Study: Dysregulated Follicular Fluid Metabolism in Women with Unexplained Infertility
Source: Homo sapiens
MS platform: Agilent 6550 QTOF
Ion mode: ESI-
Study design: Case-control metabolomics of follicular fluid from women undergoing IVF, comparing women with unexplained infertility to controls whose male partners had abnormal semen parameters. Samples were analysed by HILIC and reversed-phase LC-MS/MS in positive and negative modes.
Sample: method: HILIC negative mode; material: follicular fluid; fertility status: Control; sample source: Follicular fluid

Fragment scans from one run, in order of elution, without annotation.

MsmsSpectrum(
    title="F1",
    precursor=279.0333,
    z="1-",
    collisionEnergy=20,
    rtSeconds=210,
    mz_array=[108.0392,110.0209,111.0169,113.0285,116.9904,120.0420,140.0305,152.0151,166.9927,179.0051,190.0004,190.9904,200.0530,215.0117,239.9873,240.9838,256.1111,262.0070],
    intensity_array=[50.3,100.0,72.5,53.7,24.7,29.8,91.8,44.1,22.5,57.5,24.5,23.7,56.2,59.6,33.3,22.1,22.7,25.2]
)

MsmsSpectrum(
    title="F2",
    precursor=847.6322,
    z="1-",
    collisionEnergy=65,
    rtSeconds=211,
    mz_array=[168.0393,169.0419],
    intensity_array=[100.0,5.2]
)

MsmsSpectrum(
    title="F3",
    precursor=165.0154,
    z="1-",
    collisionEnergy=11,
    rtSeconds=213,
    mz_array=[116.9920,121.0246,122.0278,122.0490,132.8674,149.0254],
    intensity_array=[35.4,100.0,23.4,3.9,20.6,18.2]
)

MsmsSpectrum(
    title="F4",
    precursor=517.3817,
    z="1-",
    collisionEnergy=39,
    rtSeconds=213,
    mz_array=[113.0934,168.0393,171.0963,181.1176,241.2157,277.2098,295.2297,297.2339,333.9674,387.2659,401.2988,445.3503,457.3962,473.3841,499.3693,500.3662,501.3867,517.3767],
    intensity_array=[54.3,50.0,65.5,56.6,50.6,48.9,58.9,49.8,52.6,67.9,53.2,67.4,67.9,61.4,78.4,48.4,100.0,87.0]
)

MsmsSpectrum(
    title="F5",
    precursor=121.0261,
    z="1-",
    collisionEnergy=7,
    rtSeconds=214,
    mz_array=[120.9896,121.0270],
    intensity_array=[15.6,100.0]
)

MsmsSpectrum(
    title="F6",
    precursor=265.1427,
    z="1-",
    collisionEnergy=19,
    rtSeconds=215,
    mz_array=[105.0490,108.9859,116.0468,116.9189,119.0081,123.9839,165.0213,172.0672,184.0124,207.0047,207.0839,216.9819,222.0844,227.9860,234.0831,249.9852,251.0101,265.1421],
    intensity_array=[4.9,6.9,8.4,10.6,8.5,4.8,13.3,4.9,5.9,5.2,12.2,13.2,4.4,8.0,8.5,5.1,5.7,100.0]
)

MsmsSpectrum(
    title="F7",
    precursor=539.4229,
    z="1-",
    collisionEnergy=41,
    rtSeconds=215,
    mz_array=[141.1251,152.9930,168.0396,171.1336,223.1648,224.0627,242.0764,255.2270,256.2311,279.2292,297.2385,313.2316,315.2488,316.2509],
    intensity_array=[3.2,5.9,7.9,4.1,4.2,11.1,4.3,100.0,15.9,5.0,6.9,3.3,35.4,13.7]
)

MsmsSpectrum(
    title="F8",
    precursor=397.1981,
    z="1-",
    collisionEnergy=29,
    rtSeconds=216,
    mz_array=[105.0526,110.0207,110.8956,160.9973,179.1031,183.0581,187.1042,228.9754,232.9637,243.0406,247.9907,248.9839,297.9792,325.1751,332.9435,339.1917,351.3550,397.1970],
    intensity_array=[4.2,3.7,3.5,4.4,4.6,4.3,6.7,3.6,3.4,3.9,3.5,3.8,4.4,4.5,4.8,8.7,8.8,100.0]
)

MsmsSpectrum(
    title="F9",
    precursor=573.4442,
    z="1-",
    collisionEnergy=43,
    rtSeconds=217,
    mz_array=[113.0919,125.0912,171.1002,181.1200,277.2119,278.2147,279.2257,295.2221,296.2255,297.2394,315.2431,404.3543,429.3316,511.4406,514.4595,555.4331,557.4449,573.4437],
    intensity_array=[26.8,26.9,45.1,43.4,60.8,33.6,41.6,100.0,43.0,61.0,32.9,25.8,37.6,29.2,30.1,43.1,43.3,27.0]
)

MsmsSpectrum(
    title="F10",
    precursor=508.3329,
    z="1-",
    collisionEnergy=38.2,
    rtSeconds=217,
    mz_array=[124.0464,141.1250,152.9938,168.0126,168.0399,168.1381,224.0644,281.2455,283.2580,284.2604,285.2616,290.9693,315.2469,329.2817,354.9687,381.9588,408.9598,491.3406],
    intensity_array=[5.8,4.6,7.3,4.3,17.3,5.4,20.6,7.4,100.0,28.5,9.0,4.3,6.7,5.0,4.4,5.4,4.7,5.3]
)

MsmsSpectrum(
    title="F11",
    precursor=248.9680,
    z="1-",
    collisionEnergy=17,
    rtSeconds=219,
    mz_array=[173.9955,192.0022,207.0853,248.9685],
    intensity_array=[1.9,1.9,0.6,100.0]
)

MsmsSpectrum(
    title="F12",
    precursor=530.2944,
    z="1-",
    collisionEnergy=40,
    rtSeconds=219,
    mz_array=[224.0650,255.2274,256.2305],
    intensity_array=[6.7,100.0,21.7]
)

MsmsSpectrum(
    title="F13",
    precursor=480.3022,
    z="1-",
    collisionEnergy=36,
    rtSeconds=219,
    mz_array=[168.0391,224.0639,255.2273,256.2310],
    intensity_array=[4.8,5.6,100.0,20.9]
)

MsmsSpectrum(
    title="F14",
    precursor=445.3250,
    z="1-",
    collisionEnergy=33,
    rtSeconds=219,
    mz_array=[162.8358,203.1404,219.1698,222.0336,276.0206,296.9747,334.9858,346.9766,383.3213,385.3383,401.3286,402.3391,403.3528,404.3462,428.3148,429.3078,430.3380,445.3199],
    intensity_array=[50.7,27.9,34.2,26.9,34.1,28.6,45.1,27.8,33.9,29.6,78.6,34.5,100.0,31.3,35.4,50.7,48.6,40.2]
)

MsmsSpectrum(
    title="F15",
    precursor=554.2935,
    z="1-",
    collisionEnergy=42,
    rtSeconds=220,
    mz_array=[152.9905,168.0394,224.0648,279.2276,280.2320,281.2410,282.2484,283.2575,495.4478,539.4354],
    intensity_array=[6.2,8.9,16.5,100.0,23.4,39.6,8.9,31.0,7.1,3.8]
)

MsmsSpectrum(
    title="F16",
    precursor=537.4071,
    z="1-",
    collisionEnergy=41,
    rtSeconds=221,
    mz_array=[115.0343,141.1258,157.1193,224.0643,253.2121,255.2281,256.2324,279.2294,297.2391,313.2310,315.2486,316.2519,333.2715,475.4110,476.4081,519.3974,521.4115,537.4071],
    intensity_array=[3.8,9.7,3.7,15.6,5.6,100.0,9.2,6.1,10.5,4.3,33.8,9.1,6.5,4.7,4.9,5.7,4.6,6.4]
)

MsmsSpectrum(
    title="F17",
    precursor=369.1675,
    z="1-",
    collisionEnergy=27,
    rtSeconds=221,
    mz_array=[127.0349,135.0001,162.9959,166.8597,183.0040,190.9858,192.9826,202.8345,205.9891,226.9052,235.9886,249.0090,266.9672,289.0002,307.2874,311.1572,323.3240,369.1660],
    intensity_array=[5.4,3.7,4.5,3.4,12.3,3.3,6.8,4.7,4.0,3.1,4.4,3.5,3.1,3.7,4.0,4.0,4.3,100.0]
)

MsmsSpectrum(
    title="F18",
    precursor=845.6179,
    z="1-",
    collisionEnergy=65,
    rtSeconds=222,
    mz_array=[168.0393,169.0415],
    intensity_array=[100.0,4.3]
)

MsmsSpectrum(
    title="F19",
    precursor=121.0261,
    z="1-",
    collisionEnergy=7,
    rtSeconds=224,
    mz_array=[121.0250],
    intensity_array=[100.0]
)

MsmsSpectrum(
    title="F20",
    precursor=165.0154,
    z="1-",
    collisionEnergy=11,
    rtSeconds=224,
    mz_array=[121.0268,122.0281,123.0311,132.8662],
    intensity_array=[100.0,29.9,23.9,52.0]
)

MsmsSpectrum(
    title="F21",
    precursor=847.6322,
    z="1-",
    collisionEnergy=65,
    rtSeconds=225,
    mz_array=[168.0393,169.0424],
    intensity_array=[100.0,5.2]
)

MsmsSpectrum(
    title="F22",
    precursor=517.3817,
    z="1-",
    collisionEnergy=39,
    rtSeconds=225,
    mz_array=[125.0922,146.9711,181.1183,241.2126,249.1772,259.1622,295.2196,329.2677,340.9766,387.2796,391.3543,401.3022,456.3802,457.3996,499.3752,501.3834,502.3532,517.3771],
    intensity_array=[44.7,43.7,93.4,29.8,29.8,38.4,61.7,29.9,33.2,30.3,29.9,44.5,41.1,33.1,100.0,70.0,33.2,62.5]
)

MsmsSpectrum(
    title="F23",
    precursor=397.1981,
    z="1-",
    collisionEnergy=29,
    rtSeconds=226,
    mz_array=[102.0143,122.9730,140.9921,181.0238,217.0210,223.0291,243.0205,262.9827,272.0381,290.9690,302.9630,325.2119,339.1924,340.9766,344.0916,376.9802,379.9536,397.1992],
    intensity_array=[6.8,6.1,8.8,6.6,6.0,7.0,5.2,5.1,8.4,6.6,7.0,7.0,17.0,6.2,5.1,5.8,5.0,100.0]
)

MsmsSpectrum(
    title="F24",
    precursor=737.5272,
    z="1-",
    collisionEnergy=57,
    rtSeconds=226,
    mz_array=[168.0388,687.5396],
    intensity_array=[100.0,3.2]
)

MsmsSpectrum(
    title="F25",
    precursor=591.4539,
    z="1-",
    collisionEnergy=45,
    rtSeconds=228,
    mz_array=[111.0790,157.0829,171.0979,201.1069,277.2121,278.2136,279.2255,295.2214,297.2379,315.2483,557.4456,558.4460,559.4639,573.4446,575.4570,576.4624,577.4731,591.4536],
    intensity_array=[19.3,16.5,62.8,52.6,45.7,17.1,52.5,51.7,49.6,100.0,28.5,18.2,16.6,23.1,68.8,23.0,26.9,17.8]
)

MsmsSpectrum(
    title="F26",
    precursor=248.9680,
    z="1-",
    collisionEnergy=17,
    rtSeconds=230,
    mz_array=[106.8590,168.9753,248.9675],
    intensity_array=[0.7,1.7,100.0]
)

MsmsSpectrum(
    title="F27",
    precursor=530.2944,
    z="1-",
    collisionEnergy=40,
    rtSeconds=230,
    mz_array=[168.0360,224.0649,255.2282,256.2310],
    intensity_array=[3.3,10.9,100.0,23.2]
)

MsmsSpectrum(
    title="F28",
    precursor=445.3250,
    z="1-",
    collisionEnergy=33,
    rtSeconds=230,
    mz_array=[113.0576,154.0849,159.0635,193.0023,232.1787,247.1637,278.0554,279.2260,299.0183,359.9664,364.9753,380.9807,383.3276,385.3412,401.3316,403.3496,404.3540,405.3652],
    intensity_array=[51.6,50.9,71.2,47.9,55.2,45.1,44.8,73.0,44.5,100.0,62.9,41.9,49.5,47.9,49.1,59.8,48.4,63.2]
)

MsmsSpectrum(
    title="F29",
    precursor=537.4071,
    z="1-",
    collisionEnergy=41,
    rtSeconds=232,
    mz_array=[115.0375,141.1253,223.1674,224.0638,255.2282,256.2302,279.2298,287.2171,295.2208,297.2343,298.2416,315.2475,316.2411,333.2693,475.4034,519.3999,521.4135,537.4065],
    intensity_array=[5.0,5.4,7.0,9.0,100.0,9.0,7.6,4.9,5.1,16.0,7.1,37.3,7.3,11.0,10.5,13.7,8.7,22.7]
)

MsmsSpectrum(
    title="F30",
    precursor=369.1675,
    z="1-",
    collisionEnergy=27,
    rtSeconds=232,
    mz_array=[108.9849,125.8679,137.0941,154.9881,184.0105,192.9835,203.1206,203.8358,204.9824,208.9091,226.9199,228.9782,281.9485,286.9740,311.1582,330.9901,350.9818,369.1677],
    intensity_array=[5.6,6.1,4.0,3.5,4.4,4.1,6.1,6.2,8.0,4.9,3.9,4.1,4.1,4.5,4.2,5.0,3.8,100.0]
)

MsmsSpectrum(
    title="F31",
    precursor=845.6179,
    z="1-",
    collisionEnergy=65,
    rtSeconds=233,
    mz_array=[168.0391],
    intensity_array=[100.0]
)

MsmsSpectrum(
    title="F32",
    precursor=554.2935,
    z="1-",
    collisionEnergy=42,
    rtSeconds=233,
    mz_array=[152.9907,168.0399,224.0649,279.2266,280.2293,281.2422,282.2470,283.2563,495.4519,519.3953,539.4373],
    intensity_array=[9.6,10.4,15.8,100.0,19.9,46.4,7.7,23.9,4.6,6.6,9.3]
)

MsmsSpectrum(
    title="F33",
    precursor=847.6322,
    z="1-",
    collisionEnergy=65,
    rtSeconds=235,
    mz_array=[168.0387,169.0415],
    intensity_array=[100.0,6.6]
)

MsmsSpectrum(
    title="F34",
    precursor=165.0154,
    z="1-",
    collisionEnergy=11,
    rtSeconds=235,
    mz_array=[109.0368,121.0250,121.0532,138.0396,165.0157],
    intensity_array=[5.4,100.0,11.5,5.8,9.7]
)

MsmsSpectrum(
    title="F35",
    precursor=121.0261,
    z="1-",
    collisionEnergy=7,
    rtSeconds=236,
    mz_array=[121.0257],
    intensity_array=[100.0]
)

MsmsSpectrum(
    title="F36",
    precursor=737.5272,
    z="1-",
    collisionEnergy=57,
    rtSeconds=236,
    mz_array=[168.0387,169.0409],
    intensity_array=[100.0,5.6]
)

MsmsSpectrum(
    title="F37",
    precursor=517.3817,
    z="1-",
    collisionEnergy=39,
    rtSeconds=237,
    mz_array=[113.0916,125.0922,171.0981,180.1750,196.0471,221.1465,245.1457,251.2363,271.9802,295.2204,297.2328,446.3728,455.3791,475.3768,499.3689,501.3864,502.3928,517.3841],
    intensity_array=[49.6,21.9,45.9,24.7,22.0,41.6,26.6,26.6,22.4,70.3,27.0,24.0,22.9,22.7,48.6,100.0,28.1,49.1]
)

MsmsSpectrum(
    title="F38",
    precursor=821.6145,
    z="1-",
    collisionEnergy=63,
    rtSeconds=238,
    mz_array=[168.0388,169.0430,279.2257],
    intensity_array=[100.0,3.5,3.5]
)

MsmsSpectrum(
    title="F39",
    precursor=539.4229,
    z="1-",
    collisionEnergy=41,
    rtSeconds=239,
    mz_array=[114.0117,141.1199,158.1691,168.0374,171.0962,224.0607,255.1800,255.2274,256.2306,297.2376,298.2418,313.2305,315.2462,316.2494,492.3368,495.4379,521.4066,522.4152],
    intensity_array=[4.1,4.1,4.6,7.6,4.0,11.6,4.8,100.0,14.5,12.3,7.7,8.4,28.7,8.5,4.4,5.3,3.9,4.0]
)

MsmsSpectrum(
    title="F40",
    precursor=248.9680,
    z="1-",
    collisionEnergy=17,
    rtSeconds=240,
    mz_array=[119.0132,197.0090,223.0139,235.2095,248.9683],
    intensity_array=[2.0,2.2,1.6,0.5,100.0]
)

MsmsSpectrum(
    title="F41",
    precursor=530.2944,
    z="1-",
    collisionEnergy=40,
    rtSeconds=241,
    mz_array=[152.9922,224.0643,255.2277,256.2319],
    intensity_array=[3.6,5.5,100.0,20.3]
)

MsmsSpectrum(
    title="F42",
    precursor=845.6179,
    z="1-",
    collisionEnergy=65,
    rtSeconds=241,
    mz_array=[168.0393,169.0419],
    intensity_array=[100.0,4.3]
)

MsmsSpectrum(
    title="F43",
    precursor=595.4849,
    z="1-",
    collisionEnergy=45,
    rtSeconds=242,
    mz_array=[141.1250,171.1004,172.0916,279.2260,297.2387,298.2416,313.2311,315.2496,316.2565,354.9880,385.9712,388.0378,388.9868,515.4691,559.4625,577.4782,578.4718,595.4834],
    intensity_array=[24.2,16.3,17.4,84.8,50.4,21.4,21.5,100.0,34.6,15.2,16.0,17.3,16.9,16.9,27.9,38.2,36.8,37.8]
)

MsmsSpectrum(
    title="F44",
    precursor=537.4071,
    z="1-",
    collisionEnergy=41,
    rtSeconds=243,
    mz_array=[115.0213,141.1227,201.1100,224.0657,255.2275,256.2285,297.2379,315.2484,316.2522,333.2708,335.2883,475.4059,493.4185,494.4235,495.4311,519.3977,521.4047,537.4069],
    intensity_array=[5.8,4.9,4.9,8.5,100.0,9.3,10.4,38.2,8.2,12.0,4.8,10.7,4.5,4.5,6.0,8.1,4.5,12.8]
)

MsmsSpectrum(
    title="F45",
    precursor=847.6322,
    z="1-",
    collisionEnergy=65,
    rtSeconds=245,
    mz_array=[168.0393,169.0420],
    intensity_array=[100.0,4.5]
)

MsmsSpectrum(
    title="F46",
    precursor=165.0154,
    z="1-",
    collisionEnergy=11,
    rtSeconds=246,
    mz_array=[114.9942,121.0267,125.0562,132.8647,134.8549,136.0341,138.0517,149.0052],
    intensity_array=[32.7,100.0,7.7,27.1,7.6,8.0,27.6,22.4]
)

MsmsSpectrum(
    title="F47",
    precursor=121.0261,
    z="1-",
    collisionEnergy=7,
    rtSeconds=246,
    mz_array=[121.0255],
    intensity_array=[100.0]
)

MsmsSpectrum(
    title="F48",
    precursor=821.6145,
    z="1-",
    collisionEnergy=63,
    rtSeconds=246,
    mz_array=[168.0389,169.0430],
    intensity_array=[100.0,6.3]
)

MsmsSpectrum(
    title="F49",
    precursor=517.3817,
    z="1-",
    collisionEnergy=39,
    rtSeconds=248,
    mz_array=[111.0775,140.9517,267.1892,270.0038,277.2133,279.2270,295.2191,297.2338,298.2422,387.2844,455.3805,457.3609,457.3955,458.3623,473.3917,475.4089,499.3668,502.3850],
    intensity_array=[40.4,60.0,41.8,41.1,37.7,41.2,86.9,63.6,45.5,41.0,51.8,65.0,42.3,45.5,46.7,42.2,100.0,62.5]
)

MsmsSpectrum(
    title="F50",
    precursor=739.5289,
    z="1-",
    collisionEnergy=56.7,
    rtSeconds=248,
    mz_array=[168.0124,168.0390,169.0405,279.2282],
    intensity_array=[3.2,100.0,5.4,5.1]
)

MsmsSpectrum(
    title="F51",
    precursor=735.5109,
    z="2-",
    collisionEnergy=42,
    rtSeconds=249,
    mz_array=[168.0390,685.5192,686.5157,687.5332,688.5359],
    intensity_array=[100.0,9.1,3.5,59.0,19.0]
)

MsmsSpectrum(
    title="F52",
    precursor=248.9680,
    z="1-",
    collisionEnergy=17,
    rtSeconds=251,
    mz_array=[142.9810,166.9852,188.0519,203.9999,248.9684],
    intensity_array=[5.3,1.6,2.3,1.1,100.0]
)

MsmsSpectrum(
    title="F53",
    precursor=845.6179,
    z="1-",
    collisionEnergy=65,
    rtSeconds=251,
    mz_array=[168.0392,169.0420],
    intensity_array=[100.0,4.0]
)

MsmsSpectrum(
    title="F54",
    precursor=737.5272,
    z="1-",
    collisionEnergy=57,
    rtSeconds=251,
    mz_array=[168.0390,169.0430,687.5314],
    intensity_array=[100.0,7.6,3.6]
)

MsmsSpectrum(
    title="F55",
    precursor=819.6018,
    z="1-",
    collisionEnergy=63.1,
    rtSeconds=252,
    mz_array=[168.0391,169.0414],
    intensity_array=[100.0,3.7]
)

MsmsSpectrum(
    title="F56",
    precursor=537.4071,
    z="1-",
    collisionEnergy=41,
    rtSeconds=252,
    mz_array=[127.0867,141.1216,168.0373,224.0646,255.2271,297.2379,315.2466,316.2603,333.2738,421.3567,475.4063,493.4172,501.3866,502.3905,504.4049,519.4008,521.4155,537.4084],
    intensity_array=[5.4,5.0,5.3,10.8,100.0,5.5,19.3,6.5,17.0,5.2,20.1,9.2,8.3,5.3,5.5,16.0,5.5,17.3]
)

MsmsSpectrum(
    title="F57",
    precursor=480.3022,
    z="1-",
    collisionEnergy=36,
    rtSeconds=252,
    mz_array=[152.9921,224.0642,255.1913,255.2267,256.2314,376.9734],
    intensity_array=[3.5,9.3,3.8,100.0,15.6,3.1]
)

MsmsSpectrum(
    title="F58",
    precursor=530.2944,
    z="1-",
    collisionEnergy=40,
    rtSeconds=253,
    mz_array=[168.0393,224.0643,242.0746,255.1917,255.2277,256.2303],
    intensity_array=[5.0,5.1,4.7,3.3,100.0,18.1]
)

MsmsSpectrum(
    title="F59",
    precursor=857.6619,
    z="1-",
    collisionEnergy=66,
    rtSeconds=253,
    mz_array=[168.0388,169.0413],
    intensity_array=[100.0,5.9]
)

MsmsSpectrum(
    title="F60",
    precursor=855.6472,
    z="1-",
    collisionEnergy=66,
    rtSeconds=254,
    mz_array=[168.0392,169.0425],
    intensity_array=[100.0,4.3]
)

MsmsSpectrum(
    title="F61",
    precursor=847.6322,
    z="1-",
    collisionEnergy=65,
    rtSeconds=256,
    mz_array=[168.0389,169.0421],
    intensity_array=[100.0,5.2]
)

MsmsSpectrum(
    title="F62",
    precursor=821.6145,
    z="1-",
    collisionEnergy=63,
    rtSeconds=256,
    mz_array=[168.0390,169.0433],
    intensity_array=[100.0,4.3]
)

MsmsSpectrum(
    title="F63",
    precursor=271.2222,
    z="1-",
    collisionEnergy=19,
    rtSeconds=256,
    mz_array=[111.0784,124.9964,174.0470,186.9870,193.1862,203.0065,223.1972,225.1808,225.2175,226.2216,226.9515,253.1683,271.2222],
    intensity_array=[5.1,3.1,3.9,3.4,5.8,3.1,5.6,7.9,100.0,25.4,3.3,3.5,61.9]
)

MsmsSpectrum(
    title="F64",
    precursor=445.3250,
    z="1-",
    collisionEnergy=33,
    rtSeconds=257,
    mz_array=[111.0420,115.0370,135.9976,157.0453,159.0256,192.9781,275.1998,301.9820,315.2543,340.9773,383.3217,385.2980,401.3010,401.3384,402.3044,403.3548,407.9863,431.3323],
    intensity_array=[38.9,22.8,22.5,21.7,22.9,21.8,25.4,22.5,39.0,23.5,24.7,22.3,36.2,42.9,21.7,100.0,25.9,27.2]
)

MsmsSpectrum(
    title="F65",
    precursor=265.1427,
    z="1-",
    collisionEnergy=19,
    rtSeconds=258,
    mz_array=[104.9920,105.0491,131.0048,158.9845,187.0553,193.0563,196.0667,208.0883,209.1888,211.0340,216.9819,218.9811,221.0677,224.9937,226.9866,238.9828,244.9833,265.1415],
    intensity_array=[13.2,8.1,9.2,8.8,6.3,5.4,5.2,5.4,7.1,9.6,9.2,7.8,6.5,6.9,12.6,5.7,7.6,100.0]
)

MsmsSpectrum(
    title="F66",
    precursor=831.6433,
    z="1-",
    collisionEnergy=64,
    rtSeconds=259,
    mz_array=[168.0389,169.0421],
    intensity_array=[100.0,5.7]
)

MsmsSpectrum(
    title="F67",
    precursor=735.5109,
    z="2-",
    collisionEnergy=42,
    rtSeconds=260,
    mz_array=[168.0391,169.0413,685.5175,686.5205,687.5348,688.5361],
    intensity_array=[100.0,3.1,9.3,4.3,67.5,20.3]
)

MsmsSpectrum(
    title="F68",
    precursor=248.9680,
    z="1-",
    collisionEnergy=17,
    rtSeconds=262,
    mz_array=[129.0476,182.0086,225.0551,228.9807,230.0043,248.9675],
    intensity_array=[3.6,0.6,1.7,2.4,1.4,100.0]
)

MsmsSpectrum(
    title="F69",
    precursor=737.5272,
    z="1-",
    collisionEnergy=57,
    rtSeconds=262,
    mz_array=[168.0394],
    intensity_array=[100.0]
)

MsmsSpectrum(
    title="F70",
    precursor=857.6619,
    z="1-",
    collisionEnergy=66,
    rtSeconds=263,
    mz_array=[168.0391,169.0426],
    intensity_array=[100.0,4.4]
)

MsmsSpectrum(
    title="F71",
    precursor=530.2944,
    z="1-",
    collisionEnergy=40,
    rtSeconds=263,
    mz_array=[168.0385,224.0627,255.2275,256.2306],
    intensity_array=[3.5,5.1,100.0,18.3]
)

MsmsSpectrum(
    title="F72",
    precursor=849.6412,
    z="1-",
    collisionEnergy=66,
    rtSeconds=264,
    mz_array=[168.0390,169.0434],
    intensity_array=[100.0,7.8]
)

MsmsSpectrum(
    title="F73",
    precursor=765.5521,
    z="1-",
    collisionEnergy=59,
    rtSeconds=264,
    mz_array=[168.0384,169.0377,170.0430,196.0342,283.2568,284.2614,303.2273],
    intensity_array=[100.0,3.8,3.1,6.0,18.3,3.3,13.3]
)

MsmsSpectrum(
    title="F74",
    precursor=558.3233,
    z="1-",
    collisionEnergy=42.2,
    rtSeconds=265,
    mz_array=[224.0642,281.2405,282.2467,283.2582,284.2621],
    intensity_array=[9.2,8.0,5.2,100.0,24.9]
)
